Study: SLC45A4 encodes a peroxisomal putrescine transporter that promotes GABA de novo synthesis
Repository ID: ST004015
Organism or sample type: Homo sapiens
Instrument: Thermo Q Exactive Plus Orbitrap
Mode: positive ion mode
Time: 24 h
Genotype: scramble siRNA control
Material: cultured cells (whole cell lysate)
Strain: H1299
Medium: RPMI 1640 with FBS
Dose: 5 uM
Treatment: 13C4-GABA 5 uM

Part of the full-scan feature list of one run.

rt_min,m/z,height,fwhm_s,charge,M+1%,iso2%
2.05,285.188,4.4e4,16,-,-,-
2.05,227.211,3.9e4,15,-,-,-
2.05,178.986,3.8e4,3,-,-,-
2.05,236.185,3.8e4,10,-,-,-
2.05,181.133,3.4e4,9,-,-,-
2.06,332.148,2.9e5,92,1,19,-
2.06,308.279,2.5e5,20,-,-,-
2.06,163.133,1.9e5,15,-,-,-
2.06,192.138,1.4e5,17,-,-,-
2.06,264.253,1.0e5,22,-,-,-
2.06,165.112,1.0e5,11,-,-,-
2.06,208.169,9.8e4,12,-,-,-
2.06,259.153,9.8e4,21,-,-,-
2.06,338.341,7.9e4,13,-,-,-
2.06,252.180,7.0e4,16,-,-,-
2.06,249.206,5.8e4,12,-,-,-
2.06,367.237,5.4e4,19,-,-,-
2.06,158.096,5.3e4,15,-,-,-
2.06,111.039,5.2e4,9,-,-,-
2.06,99.092,5.0e4,36,-,-,-
2.06,280.211,5.0e4,10,-,-,-
2.06,324.237,4.8e4,11,-,-,-
2.06,115.075,4.7e4,20,-,-,-
2.06,194.153,4.4e4,13,-,-,-
2.06,338.217,3.7e4,11,-,-,-
2.06,163.968,2.5e5,33,-,-,-
2.06,165.965,1.5e5,28,-,-,-
2.06,309.226,1.4e5,16,-,-,-
2.06,310.222,1.3e5,18,-,-,-
2.06,274.273,1.3e5,5,-,-,-
2.06,326.253,1.3e5,17,-,-,-
2.06,135.101,1.1e5,11,-,-,-
2.06,399.250,1.0e5,21,-,-,-
2.06,344.157,9.5e4,29,-,-,-
2.06,327.007,9.2e4,30,-,-,-
2.06,324.274,8.0e4,13,-,-,-
2.06,310.201,7.6e4,8,-,-,-
2.06,352.305,7.0e4,12,-,-,-
2.06,306.263,7.0e4,12,-,-,-
2.06,268.211,6.3e4,13,-,-,-
2.06,183.078,5.6e4,9,-,-,-
2.07,158.154,1.5e5,16,-,-,-
2.07,700.571,1.2e5,5,-,-,-
2.07,167.964,1.1e5,29,-,-,-
2.07,291.252,7.8e4,22,-,-,-
2.07,122.096,7.1e4,14,-,-,-
2.07,368.263,6.8e4,15,-,-,-
2.07,304.247,6.0e4,27,-,-,-
2.07,182.138,5.6e4,7,-,-,-
2.07,167.106,5.5e4,7,-,-,-
2.07,388.341,1.2e5,24,-,-,-
2.07,101.060,9.2e4,18,-,-,-
2.07,191.164,8.0e4,11,-,-,-
2.07,179.128,7.5e4,5,-,-,-
2.07,128.107,6.2e4,15,-,-,-
2.07,206.146,6.1e4,41,-,-,-
2.07,267.171,5.4e4,15,-,-,-
2.08,360.361,2.0e5,4,-,-,-
2.08,741.525,1.6e5,5,-,-,-
2.08,513.321,8.8e4,3,-,-,-
2.08,884.609,8.2e4,6,-,-,-
2.08,391.777,7.8e4,5,-,-,-
2.08,168.102,7.4e4,20,-,-,-
2.08,878.571,6.4e4,2,-,-,-
2.08,213.159,6.0e4,18,-,-,-
2.08,284.330,2.0e5,4,-,-,-
2.08,524.335,1.8e5,4,-,-,-
2.08,160.042,1.7e5,4,-,-,-
2.08,482.324,1.6e5,4,-,-,-
2.08,344.227,1.0e5,5,-,-,-
2.08,186.221,8.3e4,4,-,-,-
2.08,823.638,8.2e4,4,-,-,-
2.08,738.504,8.1e4,4,-,-,-
2.08,790.532,7.8e4,3,-,-,-
2.08,309.126,7.7e4,4,-,-,-
2.08,279.101,6.8e4,46,-,-,-
2.08,282.278,6.0e4,2,-,-,-
2.08,831.568,5.7e4,2,-,-,-
2.09,752.556,2.9e5,5,1,53,28
2.09,792.552,2.1e5,5,1,62,-
2.09,326.377,1.8e5,4,-,-,-
2.09,716.556,1.8e5,4,-,-,-
2.09,748.525,1.6e5,4,1,54,-
2.09,335.848,1.2e5,3,-,-,-
2.09,298.346,1.1e5,3,-,-,-
2.09,214.252,1.0e5,4,-,-,-
2.09,793.591,1.0e5,3,-,-,-
2.09,550.349,9.9e4,4,-,-,-
2.09,158.190,9.2e4,4,-,-,-
2.09,242.284,8.8e4,2,-,-,-
2.09,184.073,7.9e4,3,-,-,-
2.09,494.360,7.2e4,2,-,-,-
2.09,558.318,6.5e4,3,-,-,-
2.09,639.675,2.8e5,4,1,45,-
2.09,796.618,2.3e5,4,1,50,-
2.09,256.175,2.3e5,5,-,-,-
2.09,312.362,2.3e5,4,1,26,-
2.09,239.148,2.2e5,5,-,-,-
2.09,798.597,2.1e5,4,-,-,-
2.09,650.438,1.9e5,4,-,-,-
2.09,256.299,1.8e5,4,-,-,-
2.09,416.372,1.5e5,17,-,-,-
2.09,707.136,1.5e5,4,2,107,-
2.09,352.132,1.4e5,4,-,-,-
2.09,358.367,1.4e5,4,-,-,-
2.09,731.604,1.3e5,5,-,-,-
2.09,858.595,1.0e5,4,-,-,-
2.09,763.532,9.9e4,5,-,-,-
2.09,508.302,9.4e4,2,-,-,-
2.09,454.292,9.2e4,3,-,-,-
2.09,144.174,8.8e4,4,-,-,-
2.09,780.587,8.7e4,5,-,-,-
2.09,208.216,8.3e4,2,-,-,-
2.09,717.588,8.3e4,5,-,-,-
2.09,413.278,8.2e4,6,-,-,-
2.09,544.337,8.2e4,4,-,-,-
2.09,550.385,8.0e4,3,-,-,-
2.09,520.337,7.9e4,3,-,-,-
2.09,778.536,7.0e4,2,-,-,-
2.09,510.391,6.0e4,3,-,-,-
2.10,123.055,2.9e5,6,-,-,-
2.10,766.571,2.8e5,4,1,42,-
2.10,902.573,2.7e5,5,1,60,-
2.10,770.602,2.6e5,4,1,45,-
2.10,742.535,2.5e5,4,1,49,-
2.10,866.661,2.5e5,4,1,50,-
2.10,345.327,2.1e5,4,2,56,-
2.10,627.533,2.1e5,4,1,50,-
2.10,530.287,2.0e5,4,1,35,-
2.10,892.676,2.0e5,4,1,49,-
2.10,230.247,2.0e5,5,-,-,-
2.10,482.359,1.8e5,4,-,-,-
2.10,813.680,1.7e5,4,1,49,-
2.10,729.589,1.6e5,4,-,-,-
2.10,824.649,1.6e5,4,1,67,-
2.10,300.201,1.5e5,4,-,-,-
2.10,860.613,1.5e5,4,1,52,-
2.10,244.263,1.5e5,5,-,-,-
2.10,804.551,1.5e5,4,1,65,-
2.10,822.596,1.4e5,4,1,55,-
2.10,886.629,1.3e5,4,1,43,-
2.10,811.662,1.3e5,4,-,-,-
2.10,480.308,1.3e5,4,-,-,-
2.10,222.232,1.2e5,4,-,-,-
2.10,728.519,1.2e5,5,-,-,-
2.10,830.565,1.2e5,5,-,-,-
2.10,764.520,1.1e5,5,1,61,-
2.10,577.518,1.1e5,4,-,-,-
2.10,814.558,1.1e5,5,1,68,-
2.10,634.479,1.0e5,4,-,-,-
2.10,876.557,1.0e5,4,-,-,-
2.10,636.495,8.9e4,5,-,-,-
2.10,852.558,8.8e4,4,-,-,-
2.10,385.753,8.6e4,7,-,-,-
2.10,302.305,7.8e4,5,-,-,-
2.10,820.618,7.8e4,3,-,-,-
2.10,603.534,7.4e4,4,-,-,-
2.10,373.378,7.4e4,3,-,-,-
2.10,466.328,7.2e4,4,-,-,-
2.10,676.454,7.0e4,3,-,-,-
2.10,468.307,6.9e4,3,-,-,-
2.10,518.321,6.8e4,4,-,-,-
2.10,400.341,6.7e4,3,-,-,-
2.10,820.580,6.7e4,2,-,-,-
2.10,678.470,6.5e4,3,-,-,-
2.10,546.353,5.3e4,2,-,-,-
2.10,750.539,2.9e5,5,1,53,-
2.10,399.769,2.5e5,7,2,59,-
2.10,152.107,2.5e5,6,-,-,-
2.10,794.565,2.4e5,5,1,61,-
2.10,796.580,2.4e5,5,1,50,-
2.10,854.572,2.3e5,5,1,48,36
2.10,788.541,2.2e5,5,1,51,-
2.10,880.588,2.1e5,5,1,58,-
2.10,401.409,2.0e5,4,1,39,-
2.10,792.588,1.8e5,4,-,-,-
2.10,822.634,1.5e5,5,-,-,-
2.10,725.557,1.5e5,6,-,-,-
2.10,494.323,1.4e5,4,-,-,-
2.10,742.572,1.3e5,5,-,-,-
2.10,343.295,1.1e5,4,-,-,-
2.10,890.660,1.0e5,4,1,67,-
2.10,174.149,9.6e4,14,-,-,-
2.10,434.338,9.4e4,4,-,-,-
2.10,176.070,9.2e4,3,-,-,-
2.10,887.561,8.2e4,3,-,-,-
2.10,778.573,8.2e4,3,-,-,-
2.10,717.559,8.0e4,4,-,-,-
2.10,510.355,7.1e4,2,-,-,-
2.10,824.612,6.8e4,4,-,-,-
2.10,914.660,6.7e4,3,-,-,-
2.10,842.660,6.2e4,2,-,-,-
2.10,86.060,5.7e4,281,-,-,-
2.11,415.425,2.7e5,4,1,39,-
2.11,212.149,2.5e5,8,-,-,-
2.11,772.619,2.2e5,5,1,48,-
2.11,156.138,2.1e5,7,-,-,-
2.11,692.556,2.0e5,4,1,49,-
2.11,844.650,1.7e5,6,1,59,-
2.11,335.346,1.6e5,4,-,-,-
2.11,690.505,1.5e5,5,1,54,-
2.11,387.394,1.4e5,5,-,-,-
2.11,92.037,1.4e5,92,-,-,-
2.11,89.071,1.4e5,67,-,-,-
2.11,508.375,1.3e5,4,-,-,-
2.11,412.777,1.3e5,7,-,-,-
2.11,840.573,1.2e5,5,1,58,-
2.11,480.344,1.1e5,4,-,-,-
2.11,690.540,1.1e5,4,1,61,-
2.11,388.253,8.8e4,4,-,-,-
2.11,799.601,8.7e4,4,-,-,-
2.11,776.577,8.6e4,4,-,-,-
2.11,314.337,7.0e4,3,-,-,-
2.11,290.268,6.2e4,3,-,-,-
2.11,762.526,2.1e5,5,-,-,-
2.11,692.521,1.7e5,5,-,-,-
2.11,183.061,1.1e5,65,-,-,-
2.11,882.601,9.6e4,4,-,-,-
2.11,298.096,9.6e4,6,-,-,-
2.11,526.313,7.9e4,4,-,-,-
2.11,132.105,6.4e4,3,-,-,-
2.11,368.264,4.6e4,5,-,-,-
2.12,790.557,2.4e5,4,1,54,-
2.12,838.557,9.8e4,5,-,-,-
2.12,858.549,6.5e4,5,-,-,-
2.12,398.761,9.3e4,5,-,-,-
2.14,80.021,2.3e5,9,-,-,-
2.14,130.086,8.2e4,23,-,-,-
2.14,316.001,4.5e4,6,-,-,-
2.15,380.163,9.7e4,7,-,-,-
2.15,176.989,6.2e4,8,-,-,-
2.15,279.101,5.6e4,262,-,-,-
2.15,240.027,5.0e4,5,-,-,-
2.15,218.015,2.4e5,8,-,-,-
2.15,120.048,1.3e5,6,-,-,-
2.16,244.190,1.8e5,9,-,-,-
2.16,202.038,5.7e4,5,-,-,-
2.16,105.043,3.9e4,27,-,-,-
2.16,84.064,3.1e4,8,-,-,-
2.16,166.667,1.1e5,62,-,-,-
2.16,155.154,3.9e4,213,-,-,-
2.16,133.086,3.6e4,7,-,-,-
2.17,289.248,8.0e4,5,-,-,-
2.17,302.243,5.3e4,4,-,-,-
2.17,82.021,4.3e4,5,-,-,-
2.17,380.253,5.0e4,65,-,-,-
2.17,266.174,3.9e4,66,-,-,-
2.18,173.078,2.2e5,61,-,-,-
2.18,202.000,6.1e4,63,-,-,-
2.18,268.211,3.7e4,4,-,-,-
2.18,146.019,4.5e4,18,-,-,-
2.18,208.024,4.0e4,56,-,-,-
2.19,211.012,9.7e4,10,-,-,-
2.19,162.008,4.0e4,22,-,-,-
2.20,203.223,1.4e5,15,-,-,-
2.20,114.128,4.4e4,60,-,-,-
2.20,188.175,3.7e4,17,-,-,-
2.20,144.138,4.0e4,5,-,-,-
2.21,125.107,9.5e4,7,-,-,-
2.21,384.207,5.9e4,57,-,-,-
2.21,200.034,5.1e4,4,-,-,-
2.21,287.220,3.3e4,225,-,-,-
2.22,115.117,6.5e4,29,-,-,-
2.22,217.106,1.0e5,6,-,-,-
2.22,159.970,8.8e4,63,-,-,-
2.22,195.044,3.3e4,27,-,-,-
2.23,139.018,7.1e4,61,-,-,-
2.23,101.108,6.3e4,25,-,-,-
2.23,239.665,4.5e4,45,-,-,-
2.23,162.969,3.5e4,56,-,-,-
2.24,129.139,1.2e5,31,-,-,-
2.24,128.953,1.1e5,28,-,-,-
2.24,344.984,7.5e4,24,-,-,-
2.24,225.997,5.2e4,54,-,-,-
2.24,141.998,4.8e4,61,-,-,-
2.24,201.026,1.5e5,61,-,-,-
2.24,158.165,1.2e5,41,-,-,-
2.25,419.274,1.8e5,58,-,-,-
2.25,263.984,4.8e4,36,-,-,-
2.25,200.034,4.8e4,1,-,-,-
2.25,165.001,4.3e4,56,-,-,-
2.25,129.094,1.5e5,7,-,-,-
2.25,72.081,5.4e4,60,-,-,-
2.25,157.133,3.4e4,1,-,-,-
2.25,240.999,3.3e4,53,-,-,-
2.26,302.973,5.8e4,21,-,-,-
2.26,445.383,3.9e4,36,-,-,-
2.26,378.959,3.2e4,35,-,-,-
2.27,284.206,3.3e4,2,-,-,-
2.27,324.201,3.3e4,5,-,-,-
2.28,189.018,4.8e4,59,-,-,-
2.28,420.278,4.5e4,50,-,-,-
2.28,278.955,4.3e4,53,-,-,-
2.28,239.088,4.2e4,54,-,-,-
2.28,339.970,3.5e4,55,-,-,-
2.29,554.904,9.3e4,57,-,-,-
2.29,149.013,6.2e4,23,-,-,-
2.29,537.877,4.8e4,58,-,-,-
2.29,230.175,3.3e4,13,-,-,-
2.30,247.003,1.4e5,57,-,-,-
2.30,444.379,1.3e5,59,-,-,-
2.30,408.308,4.8e4,61,-,-,-
2.31,175.001,1.6e5,61,-,-,-
2.31,175.985,4.4e4,57,-,-,-
2.32,206.027,2.4e5,59,-,-,-
2.32,147.076,4.2e4,7,-,-,-
2.32,189.131,3.5e4,5,-,-,-
2.32,431.383,1.2e5,61,-,-,-
2.32,364.016,6.4e4,56,-,-,-
2.32,404.992,4.8e4,36,-,-,-
2.33,420.970,1.2e5,36,-,-,-
2.33,260.044,5.2e4,58,-,-,-
2.33,245.042,3.4e4,53,-,-,-
2.34,124.024,2.7e5,65,-,-,-
2.34,436.341,8.7e4,61,-,-,-
2.34,198.989,1.6e5,58,-,-,-
2.34,282.013,9.7e4,61,-,-,-
2.34,141.983,5.1e4,60,-,-,-
2.35,178.035,3.4e4,18,-,-,-
2.35,107.967,8.7e4,56,-,-,-
2.36,218.033,2.0e5,66,-,-,-
2.36,496.956,6.5e4,55,-,-,-
2.36,157.083,5.3e4,59,-,-,-
2.36,89.108,5.2e4,58,-,-,-
2.36,324.216,3.2e4,53,-,-,-
2.37,379.993,1.2e5,56,-,-,-
2.37,273.253,3.9e4,58,-,-,-
2.37,280.979,3.7e4,51,-,-,-
2.37,97.076,1.5e5,9,-,-,-
2.38,388.211,2.0e5,60,-,-,-
2.38,247.166,1.6e5,98,-,-,-
2.38,336.310,5.7e4,61,-,-,-
2.38,571.931,4.8e4,58,-,-,-
2.39,339.017,2.5e5,62,-,-,-
2.39,183.032,6.7e4,62,-,-,-
2.39,176.996,6.5e4,60,-,-,-
2.39,329.243,4.5e4,57,-,-,-
2.40,204.016,5.7e4,62,-,-,-
2.40,365.135,6.6e4,62,-,-,-
2.40,296.242,4.2e4,58,-,-,-
2.40,165.091,4.1e4,208,-,-,-
2.40,237.978,3.4e4,53,-,-,-
2.41,202.180,1.5e5,13,-,-,-
2.41,337.983,3.6e4,52,-,-,-
2.43,206.139,3.3e4,11,-,-,-
2.44,265.955,1.1e5,54,-,-,-
2.44,171.084,6.6e4,9,-,-,-
2.44,322.989,8.2e4,54,-,-,-
2.47,208.154,4.6e4,222,-,-,-
2.47,158.996,1.2e5,61,-,-,-
2.47,152.070,5.2e4,13,-,-,-
2.47,145.133,3.4e4,86,-,-,-
2.48,112.979,6.6e4,63,-,-,-
2.49,337.104,7.2e4,59,-,-,-
2.49,296.956,5.0e4,54,-,-,-
2.49,243.083,3.3e4,56,-,-,-
2.49,340.020,3.3e4,51,-,-,-
2.50,389.214,5.5e4,60,-,-,-
2.50,100.087,4.5e4,59,-,-,-
2.50,320.895,3.9e4,53,-,-,-
2.50,322.005,4.1e4,53,-,-,-
2.52,185.080,3.5e4,67,-,-,-
2.52,201.996,3.3e4,54,-,-,-
2.53,159.007,4.1e4,15,-,-,-
2.53,162.907,4.8e4,56,-,-,-
2.54,200.033,1.6e5,11,-,-,-
2.55,241.010,3.9e4,9,-,-,-
2.56,401.206,5.3e4,59,-,-,-
2.56,184.056,5.0e4,11,-,-,-
2.56,455.979,5.4e4,54,-,-,-
2.56,177.007,5.0e4,60,-,-,-
2.56,423.944,3.2e4,33,-,-,-
2.57,233.078,6.7e4,59,-,-,-
2.58,256.964,9.5e4,59,-,-,-
2.58,159.015,4.5e4,63,-,-,-
2.60,229.068,3.2e4,41,-,-,-
2.61,224.979,1.4e5,55,-,-,-
2.61,356.989,4.4e4,57,-,-,-
2.61,225.071,2.0e5,63,-,-,-
2.63,297.006,9.9e4,57,-,-,-
2.63,262.164,3.5e4,58,-,-,-
2.63,255.980,1.4e5,56,-,-,-
2.64,340.996,8.9e4,56,-,-,-
2.65,242.052,1.1e5,62,-,-,-
2.66,341.941,4.6e4,53,-,-,-
2.67,168.065,1.5e5,9,-,-,-
2.68,323.039,1.2e5,61,-,-,-
2.69,136.062,1.5e5,13,-,-,-
2.71,150.055,4.8e4,10,-,-,-
2.71,186.024,3.4e4,26,-,-,-
2.72,382.968,5.0e4,54,-,-,-
2.72,341.991,4.1e4,51,-,-,-
2.72,214.987,3.9e4,51,-,-,-
2.72,440.002,3.9e4,50,-,-,-
2.72,225.029,1.7e5,54,-,-,-
2.72,280.953,1.1e5,57,-,-,-
2.73,282.932,6.2e4,47,-,-,-
2.73,414.953,3.5e4,47,-,-,-
2.73,205.998,4.4e4,58,-,-,-
2.73,227.069,4.1e4,58,-,-,-
